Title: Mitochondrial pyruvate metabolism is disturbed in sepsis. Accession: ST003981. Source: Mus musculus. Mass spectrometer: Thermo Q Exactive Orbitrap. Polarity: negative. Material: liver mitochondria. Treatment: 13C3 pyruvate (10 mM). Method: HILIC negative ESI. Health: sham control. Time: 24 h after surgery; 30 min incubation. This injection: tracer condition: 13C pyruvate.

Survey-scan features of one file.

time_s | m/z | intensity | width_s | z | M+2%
1634 | 447.133 | 5.1e5 | 13 | - | -
1634 | 329.243 | 2.8e6 | 13 | 1 | -
1634 | 299.232 | 1.8e6 | 21 | - | -
1635 | 435.285 | 2.2e6 | 15 | 1 | -
1635 | 570.485 | 8.8e5 | 11 | - | -
1636 | 168.103 | 7.8e5 | 34 | - | -
1637 | 312.177 | 3.6e6 | 12 | 1 | -
1637 | 126.129 | 2.6e6 | 13 | - | -
1637 | 252.160 | 1.9e6 | 25 | - | -
1637 | 271.210 | 1.1e6 | 24 | - | -
1637 | 331.230 | 7.6e5 | 24 | - | -
1637 | 557.490 | 7.6e5 | 10 | - | -
1637 | 394.181 | 5.7e5 | 13 | - | -
1637 | 325.157 | 4.9e5 | 12 | - | -
1638 | 394.270 | 1.3e6 | 21 | - | -
1638 | 609.521 | 8.6e5 | 15 | 1 | -
1638 | 525.390 | 8.1e5 | 10 | - | -
1638 | 501.390 | 5.9e5 | 12 | - | -
1638 | 267.207 | 4.7e5 | 18 | - | -
1638 | 326.162 | 5.7e5 | 13 | - | -
1639 | 397.306 | 1.8e6 | 29 | 1 | -
1639 | 387.248 | 7.3e5 | 21 | - | -
1640 | 330.227 | 4.2e6 | 25 | - | -
1640 | 313.200 | 4.7e5 | 16 | - | -
1641 | 270.206 | 6.9e6 | 27 | - | -
1641 | 337.284 | 1.6e6 | 25 | 1 | -
1641 | 251.176 | 9.9e5 | 16 | - | -
1641 | 306.182 | 4.9e5 | 26 | - | -
1642 | 513.390 | 1.2e6 | 12 | 1 | -
1643 | 340.178 | 4.8e5 | 12 | - | -
1644 | 509.359 | 6.8e5 | 32 | - | -
1644 | 100.934 | 1.1e7 | 67 | - | -
1644 | 194.155 | 5.8e5 | 20 | - | -
1644 | 373.261 | 4.9e5 | 18 | - | -
1644 | 507.344 | 4.7e5 | 17 | - | -
1645 | 511.375 | 6.5e5 | 16 | - | -
1645 | 362.279 | 9.4e5 | 14 | - | -
1646 | 316.167 | 7.3e5 | 19 | - | -
1646 | 224.201 | 6.9e5 | 13 | - | -
1646 | 167.071 | 6.0e5 | 20 | - | -
1646 | 277.180 | 6.7e6 | 13 | 1 | -
1646 | 237.116 | 7.0e5 | 12 | - | -
1647 | 294.217 | 5.4e5 | 28 | - | -
1648 | 329.206 | 1.2e6 | 16 | - | -
1649 | 419.290 | 1.0e6 | 63 | 1 | -
1649 | 197.118 | 6.3e5 | 32 | - | -
1649 | 325.248 | 6.2e5 | 47 | - | -
1649 | 283.190 | 5.3e5 | 17 | - | -
1650 | 331.237 | 5.9e5 | 18 | - | -
1651 | 395.242 | 5.3e6 | 13 | 1 | -
1651 | 313.248 | 1.1e6 | 16 | - | -
1651 | 373.269 | 5.3e5 | 30 | - | -
1652 | 254.212 | 1.7e6 | 17 | 1 | -
1652 | 287.221 | 8.4e5 | 17 | - | -
1652 | 431.219 | 5.0e5 | 11 | - | -
1652 | 393.347 | 6.7e6 | 49 | 1 | -
1652 | 250.144 | 3.6e6 | 16 | - | -
1652 | 429.324 | 8.6e5 | 42 | - | -
1653 | 451.280 | 6.3e5 | 31 | - | -
1653 | 410.253 | 5.9e5 | 84 | - | -
1653 | 297.188 | 6.1e5 | 28 | - | -
1654 | 397.269 | 8.9e5 | 74 | - | -
1654 | 332.269 | 8.6e5 | 18 | - | -
1654 | 453.369 | 7.2e6 | 30 | 1 | -
1654 | 393.226 | 1.1e6 | 13 | - | -
1654 | 501.321 | 7.1e5 | 14 | - | -
1655 | 381.274 | 6.9e6 | 12 | 1 | -
1655 | 345.229 | 2.5e6 | 14 | - | -
1655 | 347.226 | 7.5e5 | 13 | - | -
1656 | 309.253 | 5.4e6 | 14 | 1 | -
1656 | 206.155 | 5.7e5 | 18 | - | -
1656 | 348.216 | 1.7e6 | 14 | 1 | -
1657 | 371.281 | 5.1e5 | 16 | - | -
1657 | 294.206 | 1.8e6 | 17 | - | -
1657 | 251.147 | 6.4e5 | 15 | - | -
1658 | 321.253 | 7.4e5 | 18 | - | -
1659 | 193.123 | 1.9e6 | 18 | - | -
1660 | 357.310 | 6.4e5 | 22 | - | -
1660 | 565.422 | 5.2e5 | 12 | - | -
1660 | 531.332 | 4.9e5 | 14 | - | -
1661 | 592.469 | 7.4e5 | 11 | - | -
1661 | 316.247 | 1.2e6 | 17 | - | -
1662 | 394.258 | 1.9e6 | 18 | 1 | -
1662 | 437.337 | 1.4e6 | 21 | 1 | -
1662 | 408.308 | 1.3e6 | 14 | - | -
1662 | 364.208 | 1.2e6 | 12 | - | -
1663 | 421.269 | 6.1e5 | 56 | - | -
1665 | 312.216 | 8.8e6 | 19 | 1 | -
1665 | 338.232 | 4.5e6 | 16 | 1 | -
1665 | 252.196 | 2.8e6 | 17 | 1 | -
1665 | 272.222 | 1.4e6 | 30 | - | -
1666 | 172.134 | 1.5e6 | 16 | - | -
1667 | 285.125 | 2.5e6 | 11 | 1 | -
1667 | 277.143 | 8.1e5 | 16 | - | -
1668 | 192.139 | 2.0e6 | 20 | - | -
1668 | 337.248 | 1.7e6 | 22 | - | -
1669 | 294.217 | 6.7e5 | 15 | - | -
1670 | 256.227 | 9.1e5 | 25 | - | -
1670 | 288.217 | 7.5e5 | 18 | - | -
1671 | 409.342 | 7.0e6 | 13 | 1 | -
1671 | 239.164 | 5.0e5 | 17 | - | -
1673 | 208.097 | 5.4e5 | 17 | - | -
1674 | 427.317 | 8.3e5 | 32 | - | -
1675 | 103.040 | 7.3e6 | 159 | 1 | -
1675 | 445.199 | 1.0e6 | 13 | - | -
1675 | 336.216 | 7.3e5 | 117 | - | -
1676 | 498.354 | 7.7e5 | 14 | - | -
1676 | 125.097 | 9.7e5 | 43 | - | -
1677 | 171.139 | 4.3e6 | 18 | - | -
1677 | 294.242 | 1.4e6 | 13 | 1 | -
1677 | 437.301 | 1.0e6 | 53 | - | -
1677 | 335.268 | 9.4e5 | 30 | - | -
1677 | 313.237 | 8.0e5 | 16 | - | -
1677 | 457.279 | 1.1e6 | 12 | - | -
1677 | 395.363 | 6.7e5 | 21 | - | -
1678 | 481.327 | 9.6e5 | 35 | 1 | -
1679 | 375.276 | 5.4e6 | 18 | 1 | -
1679 | 308.222 | 2.5e6 | 15 | - | -
1679 | 428.312 | 6.4e5 | 20 | - | -
1679 | 336.193 | 4.8e5 | 15 | - | -
1679 | 213.197 | 8.9e5 | 18 | - | -
1679 | 281.141 | 4.8e5 | 9 | - | -
1680 | 344.261 | 7.2e5 | 15 | - | -
1680 | 283.238 | 2.3e6 | 17 | 1 | -
1680 | 172.142 | 5.3e5 | 18 | - | -
1681 | 377.274 | 1.5e6 | 18 | 1 | -
1681 | 369.310 | 4.8e5 | 18 | - | -
1681 | 323.232 | 2.9e6 | 14 | 1 | -
1681 | 383.253 | 1.6e6 | 17 | - | -
1682 | 343.258 | 4.0e6 | 15 | - | -
1682 | 396.274 | 1.8e6 | 30 | - | -
1682 | 383.326 | 6.9e5 | 14 | - | -
1683 | 357.237 | 3.2e6 | 15 | 1 | -
1683 | 413.300 | 2.3e6 | 87 | 1 | -
1683 | 320.221 | 1.7e6 | 36 | - | -
1683 | 353.279 | 1.6e6 | 34 | - | -
1683 | 379.258 | 6.4e5 | 45 | - | -
1683 | 382.258 | 8.9e5 | 82 | - | -
1684 | 339.299 | 3.2e6 | 21 | - | -
1684 | 263.212 | 1.5e6 | 14 | - | -
1684 | 285.206 | 1.3e6 | 13 | 1 | -
1685 | 360.237 | 1.2e6 | 24 | 1 | -
1685 | 359.253 | 1.2e6 | 21 | - | -
1685 | 246.113 | 7.8e5 | 14 | - | -
1685 | 385.232 | 5.5e5 | 14 | - | -
1686 | 479.312 | 1.1e6 | 45 | 1 | -
1687 | 249.149 | 2.1e6 | 12 | - | -
1687 | 309.206 | 1.5e6 | 12 | 1 | -
1687 | 400.269 | 5.9e5 | 30 | - | -
1687 | 281.222 | 8.8e6 | 13 | 1 | -
1687 | 341.242 | 6.7e6 | 15 | 1 | -
1687 | 116.928 | 6.6e6 | 26 | - | -
1687 | 325.211 | 1.4e6 | 15 | - | -
1687 | 317.198 | 9.8e5 | 14 | - | -
1687 | 291.159 | 8.8e5 | 11 | - | -
1687 | 268.227 | 6.8e5 | 23 | - | -
1687 | 340.303 | 6.8e5 | 21 | - | -
1687 | 335.209 | 4.9e5 | 15 | - | -
1688 | 262.180 | 1.2e6 | 19 | - | -
1688 | 300.236 | 7.6e5 | 17 | - | -
1688 | 383.290 | 5.5e5 | 43 | - | -
1688 | 319.186 | 5.1e5 | 18 | - | -
1689 | 139.076 | 2.8e6 | 15 | - | -
1689 | 279.195 | 2.1e6 | 15 | 1 | -
1689 | 414.369 | 7.2e5 | 15 | - | -
1689 | 370.222 | 5.4e5 | 19 | - | -
1689 | 456.307 | 5.3e5 | 13 | - | -
1689 | 343.230 | 3.3e6 | 15 | 1 | -
1689 | 384.237 | 9.3e5 | 24 | - | -
1690 | 412.316 | 5.7e5 | 20 | - | -
1691 | 248.165 | 1.1e7 | 14 | 1 | -
1691 | 328.247 | 2.5e6 | 17 | - | -
1692 | 241.180 | 5.9e5 | 13 | - | -
1692 | 405.259 | 4.8e5 | 38 | - | -
1692 | 409.306 | 8.0e6 | 12 | - | -
1692 | 299.232 | 4.7e6 | 15 | - | -
1692 | 372.237 | 7.5e5 | 21 | - | -
1692 | 329.251 | 4.7e5 | 31 | - | -
1693 | 337.237 | 5.5e5 | 15 | - | -
1693 | 320.179 | 9.0e5 | 17 | - | -
1694 | 141.092 | 1.2e7 | 21 | 1 | -
1694 | 498.289 | 3.5e6 | 12 | 1 | -
1694 | 330.227 | 3.2e6 | 19 | 1 | -
1694 | 252.160 | 2.3e6 | 14 | 1 | -
1694 | 410.309 | 2.1e6 | 11 | - | -
1694 | 509.359 | 9.0e5 | 17 | - | -
1694 | 126.092 | 6.0e5 | 16 | - | -
1694 | 428.284 | 5.2e5 | 25 | - | -
1695 | 320.198 | 4.1e6 | 18 | 1 | 32
1695 | 318.182 | 2.7e6 | 17 | - | -
1695 | 368.242 | 1.6e6 | 77 | 1 | -
1695 | 511.375 | 8.5e5 | 17 | 1 | -
1695 | 386.253 | 6.7e5 | 22 | - | -
1695 | 310.237 | 2.2e6 | 12 | 1 | -
1696 | 284.213 | 7.3e5 | 9 | - | -
1697 | 279.206 | 2.0e6 | 15 | 1 | -
1697 | 422.301 | 4.9e5 | 17 | - | -
1698 | 427.280 | 2.1e6 | 19 | - | -
1698 | 296.222 | 8.8e5 | 36 | - | -
1699 | 469.327 | 9.1e5 | 14 | - | -
